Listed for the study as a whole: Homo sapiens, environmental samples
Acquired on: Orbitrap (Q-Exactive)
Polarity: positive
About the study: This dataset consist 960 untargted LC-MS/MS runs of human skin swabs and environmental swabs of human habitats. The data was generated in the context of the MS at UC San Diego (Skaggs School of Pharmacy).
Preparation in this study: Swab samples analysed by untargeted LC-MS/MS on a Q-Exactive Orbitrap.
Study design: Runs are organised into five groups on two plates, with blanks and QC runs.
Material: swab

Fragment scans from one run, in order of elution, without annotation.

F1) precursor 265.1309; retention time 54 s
• 81.071;5
• 85.030;5
• 95.050;14
• 99.045;5
• 102.129;20
• 103.040;11
• 116.072;5
• 121.066;5
• 123.082;5
• 151.077;5
• 177.009;5
• 181.019;5
• 203.006;5
• 203.022;25
• 221.035;10
• 243.019;10
• 246.151;5
• 265.131;100

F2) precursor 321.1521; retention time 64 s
• 87.045;3
• 89.061;4
• 163.030;9
• 189.043;7
• 207.057;14
• 233.070;17
• 251.080;13
• 277.068;3
• 277.096;71
• 280.180;7
• 303.092;4
• 303.108;4
• 303.141;100
• 304.145;17
• 321.152;77

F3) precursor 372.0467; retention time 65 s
• 81.071;3
• 85.029;5
• 89.061;6
• 114.093;20
• 133.087;6
• 231.036;6
• 235.063;4
• 249.047;54
• 250.052;5
• 267.057;100
• 268.063;13
• 269.010;4
• 285.068;29
• 349.029;52
• 367.041;32
• 368.048;4

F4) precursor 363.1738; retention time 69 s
• 167.072;3
• 203.056;3
• 303.093;3
• 303.108;5
• 303.141;100
• 304.145;17
• 305.151;3

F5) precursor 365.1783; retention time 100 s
• 86.059;8
• 87.043;6
• 89.059;7
• 133.084;4
• 233.068;2
• 266.185;3
• 277.096;3
• 321.121;8
• 324.201;30
• 347.167;100
• 348.171;18
• 349.173;3
• 365.178;93

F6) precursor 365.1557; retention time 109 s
• 81.071;12
• 87.045;14
• 89.061;11
• 99.046;9
• 123.118;14
• 163.029;7
• 167.072;8
• 168.075;6
• 185.081;19
• 207.055;5
• 222.172;26
• 233.073;12
• 266.188;8
• 277.101;10
• 321.128;11
• 324.207;8
• 347.167;100
• 348.178;19

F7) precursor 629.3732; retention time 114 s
• 123.117;12
• 140.143;2
• 297.160;2
• 304.202;9
• 305.205;2
• 330.217;3
• 370.249;11
• 371.252;3
• 426.311;4
• 443.338;100
• 444.341;34
• 445.344;4

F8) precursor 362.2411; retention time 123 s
• 362.241;100

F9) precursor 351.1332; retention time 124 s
• 87.045;15
• 89.060;3
• 112.993;3
• 113.060;3
• 131.002;3
• 149.012;2
• 189.043;6
• 191.061;3
• 203.059;2
• 207.054;9
• 233.073;3
• 247.085;13
• 265.096;4
• 287.116;2
• 303.111;5
• 305.127;100
• 306.130;17
• 323.137;4

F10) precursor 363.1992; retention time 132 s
• 162.067;1
• 363.199;100

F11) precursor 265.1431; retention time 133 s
• 95.050;25
• 99.044;49
• 109.065;25
• 111.044;27
• 115.076;28
• 119.086;23
• 133.086;26
• 145.101;30
• 147.080;26
• 175.075;25
• 189.091;29
• 193.086;33
• 207.101;31
• 221.153;25
• 231.138;29
• 247.133;27
• 249.151;50
• 265.147;100

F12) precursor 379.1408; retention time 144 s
• 130.979;5
• 146.974;5
• 148.990;5
• 182.088;11
• 187.005;4
• 189.021;9
• 205.016;11
• 207.032;11
• 223.026;5
• 229.052;6
• 247.063;8
• 261.042;8
• 262.049;10
• 263.058;23
• 320.091;7
• 321.099;16
• 377.125;5
• 379.141;100
